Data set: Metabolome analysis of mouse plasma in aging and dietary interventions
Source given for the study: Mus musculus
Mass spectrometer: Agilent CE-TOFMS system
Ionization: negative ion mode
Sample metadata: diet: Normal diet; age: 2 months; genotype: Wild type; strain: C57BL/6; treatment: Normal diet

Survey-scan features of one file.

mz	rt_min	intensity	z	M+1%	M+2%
61.089	9.42	3.1e3	-	-	-
120.785	9.42	2.9e3	-	-	-
121.226	9.42	2.3e3	-	-	-
118.267	9.42	1.9e3	-	-	-
61.897	9.42	1.4e3	-	-	-
118.488	9.43	1.8e3	-	-	-
117.983	9.43	1.6e3	-	-	-
106.021	9.44	2.0e3	-	-	-
92.525	9.44	1.9e3	-	-	-
120.766	9.45	2.9e3	-	-	-
117.958	9.45	1.5e3	-	-	-
58.704	9.46	4.0e3	-	-	-
121.932	9.46	1.3e3	-	-	-
61.646	9.47	1.6e3	-	-	-
121.817	9.47	1.4e3	-	-	-
118.514	9.49	1.8e3	-	-	-
121.701	9.49	1.5e3	-	-	-
120.255	9.50	5.9e3	-	-	-
122.046	9.50	2.7e3	3	39	-
118.926	9.50	1.7e3	-	-	-
121.431	9.51	1.8e3	-	-	-
77.022	9.51	1.4e3	-	-	-
121.271	9.52	2.2e3	-	-	-
152.063	9.52	2.1e3	-	-	-
120.172	9.53	7.1e3	-	-	-
58.820	9.53	4.2e3	-	-	-
60.554	9.53	3.9e3	-	-	-
92.313	9.53	3.1e3	-	-	-
61.166	9.53	2.4e3	-	-	-
61.408	9.53	1.9e3	-	-	-
121.688	9.53	1.5e3	-	-	-
61.723	9.53	1.5e3	-	-	-
60.835	9.55	2.9e3	-	-	-
61.212	9.55	2.3e3	-	-	-
61.782	9.55	1.5e3	-	-	-
67.968	9.55	1.4e3	-	-	-
106.025	9.56	2.0e3	-	-	-
61.094	9.57	3.2e3	-	-	-
294.981	9.57	2.4e3	-	-	-
121.213	9.57	2.3e3	-	-	-
121.643	9.57	1.6e3	-	-	-
61.902	9.57	1.3e3	-	-	-
60.790	9.59	2.9e3	-	-	-
124.035	9.59	2.3e3	-	-	-
344.982	9.59	1.4e3	-	-	-
118.551	9.61	1.8e3	-	-	-
121.560	9.61	1.7e3	-	-	-
152.059	9.62	1.6e3	-	-	-
61.705	9.62	1.6e3	-	-	-
60.229	9.63	6.2e3	-	-	-
120.535	9.63	3.7e3	-	-	-
60.184	9.64	6.5e3	-	-	-
682.025	9.64	1.7e3	-	-	-
58.660	9.65	3.9e3	-	-	-
118.494	9.65	1.9e3	-	-	-
59.958	9.66	7.2e3	-	-	-
60.147	9.66	7.1e3	-	-	-
58.713	9.66	4.3e3	-	-	-
58.525	9.66	2.8e3	-	-	-
94.018	9.68	4.3e3	-	-	-
103.004	9.69	6.6e3	-	-	-
121.425	9.69	1.9e3	-	-	-
62.066	9.69	1.5e3	-	-	-
60.166	9.70	6.9e3	-	-	-
60.753	9.70	3.0e3	-	-	-
61.212	9.70	2.3e3	-	-	-
72.995	9.70	1.7e3	-	-	-
121.175	9.71	2.3e3	-	-	-
106.021	9.72	1.9e3	-	-	-
344.976	9.72	1.7e3	-	-	-
60.166	9.73	6.9e3	-	-	-
60.645	9.73	3.4e3	-	-	-
120.619	9.73	3.2e3	-	-	-
61.180	9.73	2.5e3	-	-	-
121.252	9.73	2.1e3	-	-	-
118.970	9.73	1.6e3	-	-	-
61.390	9.74	1.9e3	-	-	-
117.939	9.74	1.5e3	-	-	-
61.819	9.74	1.5e3	-	-	-
123.992	9.75	2.1e3	-	-	-
150.048	9.75	1.9e3	-	-	-
61.627	9.75	1.7e3	-	-	-
61.961	9.75	1.3e3	-	-	-
92.336	9.76	3.3e3	-	-	-
118.235	9.76	2.0e3	-	-	-
118.400	9.76	1.9e3	-	-	-
86.002	9.76	1.4e3	-	-	-
92.190	9.78	5.6e3	-	-	-
121.265	9.79	2.2e3	-	-	-
61.490	9.79	1.8e3	-	-	-
120.906	9.80	2.5e3	-	-	-
62.023	9.80	2.4e3	-	-	-
60.740	9.81	3.0e3	-	-	-
61.121	9.81	2.7e3	-	-	-
58.567	9.82	3.5e3	-	-	-
118.779	9.82	1.5e3	-	-	-
118.615	9.83	1.7e3	-	-	-
134.047	9.84	2.4e3	-	-	-
61.217	9.84	2.3e3	-	-	-
60.391	9.85	4.7e3	-	-	-
106.024	9.86	2.0e3	-	-	-
91.004	9.88	4.5e3	-	-	-
121.496	9.88	1.7e3	-	-	-
121.900	9.88	1.4e3	-	-	-
94.991	9.89	2.5e3	-	-	-
118.793	9.89	1.7e3	-	-	-
67.971	9.90	1.3e3	-	-	-
194.988	9.92	3.2e3	-	-	-
120.280	9.93	5.1e3	-	-	-
134.043	9.93	2.9e3	-	-	-
61.399	9.93	2.1e3	-	-	-
152.059	9.94	1.6e3	-	-	-
60.799	9.95	3.0e3	-	-	-
61.686	9.95	1.6e3	-	-	-
92.224	9.98	4.1e3	-	-	-
61.381	9.98	1.9e3	-	-	-
61.422	9.98	1.9e3	-	-	-
58.820	9.99	4.1e3	-	-	-
62.066	9.99	1.4e3	-	-	-
58.520	10.00	2.7e3	-	-	-
58.967	10.01	4.3e3	-	-	-
165.022	10.02	4.5e3	-	-	-
211.018	10.02	2.5e3	-	-	-
104.000	10.02	2.3e3	-	-	-
118.197	10.02	2.1e3	-	-	-
682.029	10.02	1.8e3	-	-	-
121.573	10.02	1.6e3	-	-	-
60.184	10.03	7.0e3	-	-	-
183.032	10.03	1.8e3	-	-	-
62.121	10.03	1.3e3	-	-	-
62.093	10.03	1.3e3	-	-	-
60.772	10.04	2.9e3	-	-	-
62.031	10.04	2.5e3	-	-	-
61.659	10.04	1.6e3	-	-	-
120.172	10.05	7.1e3	-	-	-
120.459	10.05	4.1e3	-	-	-
60.405	10.06	4.6e3	-	-	-
60.717	10.06	3.1e3	-	-	-
121.630	10.06	1.6e3	-	-	-
118.425	10.08	2.0e3	-	-	-
118.507	10.08	1.8e3	-	-	-
60.166	10.09	7.3e3	-	-	-
219.012	10.09	4.6e3	-	-	-
60.432	10.09	4.5e3	-	-	-
120.497	10.09	3.9e3	-	-	-
61.249	10.09	2.3e3	-	-	-
61.271	10.09	2.2e3	-	-	-
99.008	10.10	6.6e3	-	-	-
118.260	10.10	2.1e3	-	-	-
121.598	10.10	1.6e3	-	-	-
118.818	10.10	1.6e3	-	-	-
92.336	10.11	3.1e3	-	-	-
58.757	10.12	4.3e3	-	-	-
118.640	10.12	1.7e3	-	-	-
61.591	10.12	1.7e3	-	-	-
61.682	10.12	1.6e3	-	-	-
118.115	10.13	2.0e3	-	-	-
121.547	10.13	1.7e3	-	-	-
61.787	10.13	1.6e3	-	-	-
60.446	10.14	4.7e3	-	-	-
60.482	10.14	4.4e3	-	-	-
60.138	10.15	7.7e3	-	-	-
92.268	10.16	3.8e3	-	-	-
122.036	10.16	2.8e3	-	-	-
115.006	10.18	2.7e3	-	-	-
94.991	10.18	2.4e3	-	-	-
96.973	10.19	2.0e3	-	-	-
92.564	10.19	1.9e3	-	-	-
60.749	10.20	3.1e3	-	-	-
120.478	10.21	4.2e3	-	-	-
118.964	10.21	1.7e3	-	-	-
118.932	10.22	1.8e3	-	-	-
58.473	10.23	1.8e3	-	-	-
58.882	10.24	4.3e3	-	-	-
124.039	10.24	2.1e3	-	-	-
118.666	10.24	2.0e3	-	-	-
106.024	10.24	1.9e3	-	-	-
344.976	10.25	1.8e3	-	-	-
92.705	10.27	1.5e3	-	-	-
60.536	10.28	3.9e3	-	-	-
58.695	10.29	4.2e3	-	-	-
58.838	10.29	4.1e3	-	-	-
67.968	10.29	1.3e3	-	-	-
118.894	10.30	1.7e3	-	-	-
60.817	10.31	2.7e3	-	-	-
118.203	10.31	2.1e3	-	-	-
117.934	10.31	1.4e3	-	-	-
61.372	10.33	2.0e3	-	-	-
60.635	10.34	3.7e3	-	-	-
123.992	10.34	2.0e3	-	-	-
121.508	10.34	1.8e3	-	-	-
120.172	10.35	7.2e3	-	-	-
118.742	10.35	1.9e3	-	-	-
118.907	10.38	1.7e3	-	-	-
118.198	10.39	2.0e3	-	-	-
106.024	10.39	2.0e3	-	-	-
118.881	10.39	1.6e3	-	-	-
60.899	10.40	2.7e3	-	-	-
121.226	10.40	2.3e3	-	-	-
120.599	10.43	3.4e3	-	-	-
